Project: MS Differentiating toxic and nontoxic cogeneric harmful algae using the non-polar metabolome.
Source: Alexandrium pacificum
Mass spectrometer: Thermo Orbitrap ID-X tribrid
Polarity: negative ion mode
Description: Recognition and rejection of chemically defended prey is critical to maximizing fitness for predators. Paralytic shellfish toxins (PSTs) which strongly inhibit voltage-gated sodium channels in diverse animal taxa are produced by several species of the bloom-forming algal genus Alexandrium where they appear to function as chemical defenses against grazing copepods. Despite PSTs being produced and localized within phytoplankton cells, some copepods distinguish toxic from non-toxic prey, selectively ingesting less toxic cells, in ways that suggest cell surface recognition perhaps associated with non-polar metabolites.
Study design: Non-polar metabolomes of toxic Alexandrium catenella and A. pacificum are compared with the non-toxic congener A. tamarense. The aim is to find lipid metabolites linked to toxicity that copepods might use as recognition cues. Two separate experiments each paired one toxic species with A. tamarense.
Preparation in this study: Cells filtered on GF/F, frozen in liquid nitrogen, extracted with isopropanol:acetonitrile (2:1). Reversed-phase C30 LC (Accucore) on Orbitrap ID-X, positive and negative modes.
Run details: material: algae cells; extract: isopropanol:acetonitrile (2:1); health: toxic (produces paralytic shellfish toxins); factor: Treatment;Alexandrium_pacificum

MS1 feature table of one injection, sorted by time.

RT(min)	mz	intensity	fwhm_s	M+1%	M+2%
2.14	635.452	1.6e5	7	-	-
2.14	683.437	1.5e5	8	-	-
2.14	751.500	1.5e5	7	-	-
2.14	699.469	1.5e5	9	-	-
2.14	577.410	1.3e5	8	-	-
2.14	621.473	1.3e5	3	-	-
2.14	668.482	1.3e5	7	-	-
2.14	877.499	1.1e5	3	-	-
2.15	753.404	6.8e5	6	-	-
2.15	833.436	5.2e5	3	48	-
2.15	485.385	5.2e5	5	37	-
2.15	353.306	5.2e5	4	-	-
2.15	639.388	4.8e5	3	-	-
2.15	854.491	4.8e5	3	40	-
2.15	581.405	4.8e5	8	-	-
2.15	579.426	4.4e5	6	-	-
2.15	787.477	4.3e5	3	-	-
2.15	555.390	4.0e5	15	-	-
2.15	845.472	3.9e5	8	-	-
2.15	720.352	3.7e5	3	-	-
2.15	172.832	3.6e5	6	-	-
2.15	429.286	3.5e5	4	-	-
2.15	537.381	3.5e5	9	-	-
2.15	863.447	3.3e5	3	-	-
2.15	852.478	3.3e5	4	-	-
2.15	1005.507	2.8e5	4	75	-
2.15	507.370	2.7e5	14	-	-
2.15	521.386	2.3e5	13	47	-
2.15	1306.714	2.1e5	3	-	-
2.15	570.409	1.8e5	9	-	-
2.15	593.405	1.8e5	10	-	-
2.15	833.461	1.7e5	4	-	-
2.15	783.526	1.7e5	7	-	-
2.15	285.208	1.7e5	4	-	-
2.15	719.140	1.7e5	5	-	-
2.15	693.458	1.6e5	12	-	-
2.15	508.373	1.6e5	4	-	-
2.15	707.474	1.4e5	8	-	-
2.15	677.463	1.3e5	5	-	-
2.15	737.521	1.1e5	7	-	-
2.16	475.268	6.3e5	3	25	-
2.16	479.375	5.8e5	8	50	-
2.16	553.412	5.6e5	9	39	-
2.16	395.262	5.0e5	4	-	-
2.16	501.267	5.0e5	4	-	-
2.16	421.332	4.6e5	4	32	-
2.16	583.421	4.6e5	22	-	-
2.16	527.397	4.6e5	9	-	-
2.16	413.364	4.4e5	6	-	-
2.16	425.364	4.3e5	13	-	-
2.16	174.829	3.9e5	10	-	-
2.16	868.459	3.8e5	4	64	-
2.16	851.472	3.6e5	3	-	-
2.16	723.417	3.6e5	3	-	-
2.16	568.429	2.7e5	5	-	-
2.16	549.417	2.6e5	7	-	-
2.16	1062.544	2.5e5	3	132	-
2.16	669.184	2.4e5	4	-	-
2.16	667.442	2.2e5	17	-	-
2.16	623.416	2.1e5	12	-	-
2.16	538.384	2.1e5	4	-	-
2.16	174.827	2.1e5	6	-	-
2.16	719.257	2.1e5	4	-	-
2.16	558.192	2.0e5	3	-	-
2.16	676.415	2.0e5	6	-	-
2.16	426.367	2.0e5	5	-	-
2.16	538.421	2.0e5	6	-	-
2.16	711.469	2.0e5	9	-	-
2.16	472.373	1.7e5	6	-	-
2.16	671.268	1.5e5	3	-	-
2.16	697.396	1.5e5	7	-	-
2.16	335.226	1.2e5	6	-	-
2.17	879.478	4.1e5	7	52	-
2.17	355.321	3.3e5	4	-	-
2.17	639.447	3.0e5	21	-	-
2.17	877.462	2.6e5	6	-	-
2.17	497.295	2.5e5	4	-	-
2.17	788.496	2.2e5	5	-	-
2.17	499.201	2.2e5	3	-	-
2.17	713.389	2.1e5	3	-	-
2.17	626.435	1.5e5	8	-	-
2.17	511.438	1.2e5	4	-	-
2.17	710.493	1.1e5	2	-	-
2.18	527.300	4.7e5	3	-	-
2.18	505.354	2.6e5	4	-	-
2.18	724.409	1.7e5	5	-	-
2.18	605.442	1.6e5	5	-	-
2.18	176.826	1.5e5	5	-	-
2.19	367.264	5.1e5	3	28	-
2.19	439.274	4.4e5	5	-	-
2.19	499.401	3.1e5	9	-	-
2.19	918.989	2.4e5	3	-	-
2.19	449.268	2.3e5	3	-	-
2.19	399.254	2.2e5	4	-	-
2.19	548.382	2.1e5	4	-	-
2.19	937.569	1.5e5	3	-	-
2.19	503.315	1.3e5	5	-	-
2.20	989.512	6.6e5	4	58	-
2.20	401.143	5.3e5	4	15	-
2.20	562.323	4.0e5	3	-	-
2.20	413.339	3.5e5	4	-	-
2.20	701.427	1.6e5	5	-	-
2.20	956.516	1.6e5	7	-	-
2.20	616.362	1.1e5	4	-	-
2.20	405.017	1.1e5	7	-	-
2.21	521.361	3.2e5	3	-	-
2.21	909.409	3.1e5	3	89	-
2.21	767.426	2.9e5	4	-	-
2.21	961.517	2.6e5	5	52	-
2.21	1726.067	2.1e5	4	91	61
2.21	852.466	1.8e5	3	-	-
2.21	847.452	1.7e5	7	-	-
2.21	725.376	1.7e5	4	-	-
2.21	344.080	1.2e5	3	-	-
2.21	369.207	2.8e5	5	-	-
2.21	754.415	2.4e5	3	-	-
2.21	676.398	1.6e5	3	-	-
2.22	563.343	4.1e5	4	-	-
2.22	1028.103	3.5e5	3	90	-
2.22	703.338	2.8e5	3	-	-
2.22	1415.784	2.5e5	3	79	-
2.22	667.403	2.0e5	2	-	-
2.22	1432.811	1.9e5	3	87	-
2.22	757.432	1.8e5	5	-	-
2.23	489.278	7.2e5	4	42	-
2.23	881.449	5.6e5	4	52	34
2.23	339.232	5.3e5	3	-	-
2.23	708.887	4.2e5	4	62	-
2.23	803.426	3.9e5	3	55	-
2.23	483.300	3.8e5	3	-	-
2.23	795.457	2.5e5	4	-	-
2.23	191.020	2.1e5	7	-	-
2.23	759.445	2.0e5	3	-	-
2.24	355.285	7.1e5	7	25	-
2.24	748.431	6.5e5	3	43	-
2.24	816.512	6.4e5	3	44	-
2.24	394.273	4.5e5	3	-	-
2.24	891.515	3.8e5	3	44	-
2.24	383.259	3.7e5	4	-	-
2.24	404.302	3.5e5	4	-	-
2.24	853.478	3.4e5	4	-	-
2.24	429.265	2.6e5	3	-	-
2.24	818.543	2.2e5	3	-	-
2.24	1756.114	2.1e5	4	98	-
2.24	683.522	1.8e5	3	-	-
2.24	503.352	1.7e5	8	-	-
2.24	567.299	1.5e5	6	-	-
2.24	1710.111	1.4e5	3	162	-
2.24	584.424	1.3e5	7	-	-
2.24	725.485	1.2e5	7	-	-
2.25	835.477	7.2e5	3	47	-
2.25	493.358	4.3e5	2	-	-
2.25	378.143	4.0e5	3	-	-
2.25	825.444	3.8e5	4	71	-
2.25	797.473	3.6e5	3	38	-
2.25	926.600	2.7e5	5	71	-
2.25	657.404	2.4e5	3	-	-
2.25	711.231	2.0e5	4	-	-
2.25	511.305	1.5e5	3	-	-
2.25	699.195	1.4e5	4	-	-
2.25	653.372	1.3e5	4	-	-
2.25	605.442	1.2e5	9	-	-
2.25	443.302	1.1e5	8	-	-
2.26	912.935	7.3e5	9	22	-
2.26	641.406	4.4e5	4	49	-
2.26	231.932	3.6e5	10	-	-
2.26	173.435	2.9e5	8	-	-
2.26	882.574	2.8e5	4	57	-
2.26	482.349	2.8e5	3	-	-
2.26	494.394	2.6e5	6	-	-
2.26	915.515	2.5e5	3	-	-
2.26	325.275	2.3e5	6	-	-
2.26	396.116	1.8e5	3	-	-
2.26	727.500	1.7e5	8	-	-
2.26	739.500	1.6e5	19	-	-
2.26	564.354	1.6e5	4	-	-
2.26	625.341	1.3e5	6	-	-
2.26	893.494	1.2e5	10	-	-
2.26	685.396	1.1e5	4	-	-
2.27	711.381	2.5e5	6	-	-
2.27	1033.538	2.1e5	4	-	-
2.27	1365.976	1.9e5	11	-	-
2.27	1025.489	1.7e5	6	-	-
2.27	713.388	1.7e5	2	-	-
2.27	855.559	1.4e5	3	-	-
2.27	341.004	1.1e5	10	-	-
2.28	384.312	7.0e5	3	24	-
2.28	447.308	3.1e5	3	-	-
2.28	723.416	2.8e5	4	-	-
2.28	547.332	2.4e5	2	-	-
2.28	595.469	2.0e5	3	-	-
2.28	505.391	1.8e5	2	-	-
2.28	367.321	1.4e5	3	-	-
2.29	552.332	3.7e5	8	-	-
2.29	1335.828	3.5e5	3	77	-
2.29	299.099	2.3e5	15	-	-
2.29	839.564	1.8e5	3	-	-
2.29	553.389	1.1e5	3	-	-
2.30	629.322	5.2e5	4	40	34
2.30	1017.543	5.0e5	6	-	-
2.30	755.382	3.7e5	5	81	-
2.30	729.491	3.1e5	3	-	-
2.30	989.548	2.8e5	5	52	-
2.30	684.388	2.2e5	3	-	-
2.30	765.552	2.0e5	13	-	-
2.31	597.437	6.2e5	20	-	-
2.31	409.263	5.7e5	3	-	-
2.31	593.346	5.6e5	3	24	-
2.31	653.463	3.9e5	22	-	-
2.31	593.442	3.3e5	10	39	-
2.31	377.282	2.9e5	3	-	-
2.31	672.388	2.6e5	6	-	-
2.31	535.402	2.4e5	6	-	-
2.31	373.296	2.4e5	7	-	-
2.31	751.537	2.1e5	6	-	-
2.31	697.489	2.0e5	26	-	-
2.31	897.533	2.0e5	3	-	-
2.31	638.472	1.9e5	10	-	-
2.31	613.468	1.9e5	11	-	-
2.31	655.388	1.9e5	13	-	-
2.31	585.437	1.8e5	10	-	-
2.31	721.526	1.8e5	7	-	-
2.31	835.441	1.7e5	3	-	-
2.31	696.513	1.7e5	4	-	-
2.31	713.521	1.4e5	4	-	-
2.31	514.168	1.3e5	2	-	-
2.31	799.465	1.3e5	3	-	-
2.31	1485.983	1.2e5	3	-	-
2.32	524.360	6.3e5	3	30	-
2.32	907.510	5.8e5	8	57	-
2.32	449.364	5.4e5	4	35	-
2.32	447.297	5.4e5	4	-	-
2.32	623.452	5.1e5	7	-	-
2.32	569.442	4.4e5	13	-	-
2.32	509.362	3.7e5	3	-	-
2.32	471.333	3.3e5	6	-	-
2.32	667.515	2.9e5	7	36	-
2.32	683.510	2.6e5	14	-	-
2.32	449.312	2.6e5	2	-	-
2.32	627.484	2.4e5	4	-	-
2.32	328.127	2.4e5	3	-	-
2.32	669.495	2.2e5	6	-	-
2.32	599.452	2.1e5	15	-	-
2.32	652.487	2.1e5	8	-	-
2.32	737.521	2.1e5	10	-	-
2.32	502.376	2.0e5	4	-	-
2.32	563.431	2.0e5	18	-	-
2.32	425.164	1.9e5	3	-	-
2.32	409.278	1.8e5	6	-	-
2.32	753.552	1.7e5	13	-	-
2.32	437.268	1.7e5	5	-	-
2.32	512.360	1.7e5	3	-	-
2.32	717.425	1.7e5	6	-	-
2.32	699.505	1.5e5	4	-	-
2.32	781.547	1.4e5	6	-	-
2.32	339.290	1.3e5	4	-	-
2.32	710.529	1.2e5	3	-	-
2.32	877.499	6.9e5	3	47	-
2.32	656.333	6.7e5	3	-	-
2.32	611.452	6.4e5	10	32	-
2.32	625.468	5.6e5	14	39	-
2.32	421.309	5.5e5	3	-	-
2.32	639.484	5.2e5	12	46	-
2.32	619.361	4.6e5	3	-	-
2.32	453.290	4.5e5	3	-	-
2.32	767.462	4.4e5	3	-	-
2.32	555.426	4.0e5	6	52	-
2.32	465.336	4.0e5	3	-	-
2.32	1018.547	4.0e5	5	-	-
2.32	667.479	4.0e5	4	-	-
2.32	861.493	3.5e5	3	-	-
2.32	597.473	3.2e5	18	-	-
2.32	363.209	3.0e5	2	-	-
2.32	519.370	3.0e5	3	-	-
2.32	887.483	2.9e5	5	48	-
2.32	751.443	2.7e5	14	64	-
2.32	696.451	2.6e5	5	63	-
2.32	709.490	2.4e5	7	-	-
2.32	723.505	2.2e5	14	-	-
2.32	927.493	2.2e5	9	-	-
2.32	641.499	2.0e5	10	-	-
2.32	895.554	1.8e5	4	-	-
2.32	635.452	1.7e5	4	-	-
2.32	658.330	1.7e5	3	-	-
2.32	446.133	1.7e5	3	-	-
2.32	682.498	1.7e5	8	-	-
2.32	531.383	1.6e5	6	-	-
2.32	517.368	1.4e5	9	-	-
2.32	409.296	1.3e5	3	-	-
2.33	757.435	6.8e5	8	42	-
2.33	718.475	3.1e5	4	-	-
2.33	779.462	3.1e5	6	60	-
2.33	777.446	2.9e5	7	-	-
2.33	428.159	2.8e5	5	-	-
2.33	591.357	2.7e5	3	-	-
2.33	753.458	2.5e5	10	-	-
2.33	931.471	2.5e5	2	-	-
2.33	847.486	2.4e5	7	-	-
2.33	441.395	2.3e5	7	-	-
2.33	497.316	1.9e5	2	-	-
2.33	502.331	1.7e5	3	-	-
2.33	711.542	1.5e5	4	-	-
2.33	513.344	1.4e5	6	-	-
2.33	735.505	1.4e5	3	-	-
2.33	593.405	1.2e5	5	-	-
2.34	168.836	6.0e5	4	-	-
2.34	172.830	5.2e5	4	-	-
2.34	905.494	3.3e5	7	57	-
2.34	411.359	3.2e5	3	-	-
2.34	667.421	3.1e5	4	-	-
2.34	669.377	2.8e5	4	-	-
2.34	657.404	2.7e5	3	-	-
2.34	383.353	2.2e5	6	-	-
2.34	461.100	2.1e5	4	-	-
2.34	735.542	1.6e5	7	-	-
2.34	949.541	1.5e5	4	-	-
2.34	539.306	1.5e5	3	-	-
2.35	1021.566	2.4e5	12	-	-
2.35	651.411	1.4e5	6	-	-
2.36	1037.562	4.0e5	8	75	-
2.36	353.142	2.4e5	2	-	-
2.36	415.307	2.3e5	4	-	-
2.36	890.564	2.0e5	8	-	-
2.36	861.420	1.4e5	4	-	-
2.37	489.372	1.3e5	2	-	-
2.38	651.351	2.4e5	3	-	-
2.39	783.490	5.5e5	3	66	-
2.39	463.380	5.0e5	4	-	-
2.39	527.433	4.8e5	9	32	-
2.39	687.394	4.4e5	4	60	-
2.39	421.275	4.1e5	3	-	-
2.39	443.302	3.3e5	3	-	-
2.39	568.429	3.1e5	4	-	-
2.39	853.543	3.0e5	4	-	-
2.39	863.436	2.6e5	7	-	-
2.39	837.548	2.2e5	2	-	-
2.39	700.446	2.2e5	5	-	-
2.39	905.531	1.9e5	10	-	-
2.39	487.357	1.9e5	4	-	-
2.39	391.252	1.9e5	3	-	-
2.39	498.352	1.7e5	4	-	-
2.39	512.441	1.6e5	6	-	-
2.40	493.391	6.6e5	6	-	-
2.40	507.406	6.4e5	11	48	-
2.40	469.354	6.1e5	4	27	-
2.40	455.302	6.1e5	3	-	-
2.40	583.457	6.0e5	12	40	-
2.40	481.300	6.0e5	3	-	-
2.40	869.473	5.6e5	4	53	-
2.40	537.417	5.5e5	13	54	-
2.40	623.489	5.5e5	23	-	-
2.40	595.457	5.3e5	11	51	-
2.40	842.491	5.1e5	3	-	-
2.40	653.500	4.7e5	5	-	-
2.40	765.446	4.4e5	3	60	40
2.40	876.584	4.4e5	4	52	-
2.40	607.458	4.4e5	6	38	-
2.40	856.579	4.1e5	5	48	-
2.40	805.488	4.0e5	3	-	-
2.40	669.437	4.0e5	4	-	-
2.40	783.457	3.7e5	2	-	-
2.40	598.328	3.6e5	3	-	-
2.40	826.445	3.5e5	2	-	-
2.40	939.536	3.4e5	4	-	-
2.40	327.290	3.1e5	4	-	-
2.40	709.526	2.9e5	10	-	-
2.40	843.428	2.8e5	6	-	-
2.40	398.328	2.7e5	5	-	-
2.40	723.542	2.7e5	6	-	-
2.40	759.451	2.6e5	3	60	-
2.40	599.395	2.5e5	2	-	-
2.40	643.338	2.5e5	2	-	-
2.40	649.505	2.5e5	10	-	-
2.40	641.440	2.5e5	4	-	-
2.40	591.463	2.4e5	6	-	-
2.40	341.269	2.2e5	3	-	-
2.40	781.477	1.8e5	3	-	-
2.41	535.438	7.3e5	5	34	-
2.41	513.417	6.0e5	3	28	-
2.41	479.411	5.8e5	3	29	-
2.41	521.422	5.7e5	4	30	-
2.41	325.184	5.5e5	2	-	-
2.41	894.541	5.4e5	7	-	-
2.41	687.337	5.2e5	3	-	-
2.41	775.477	4.8e5	3	-	-
2.41	883.510	4.7e5	2	-	-
2.41	618.377	4.5e5	3	-	-
2.41	637.468	4.4e5	13	-	-
2.41	695.510	4.2e5	10	-	-
2.41	582.445	4.1e5	5	-	-
2.41	430.196	4.0e5	5	40	-
2.41	625.505	4.0e5	7	42	-
2.41	675.425	3.9e5	3	-	-
2.41	541.449	3.8e5	8	40	-
2.41	611.489	3.6e5	13	49	-
2.41	787.427	3.5e5	3	-	-
2.41	681.494	3.5e5	13	-	-
2.41	921.525	3.4e5	7	71	-
2.41	883.590	3.4e5	6	69	-
2.41	697.526	3.2e5	12	-	-
